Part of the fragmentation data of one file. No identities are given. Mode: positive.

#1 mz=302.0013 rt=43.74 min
302.0013|100
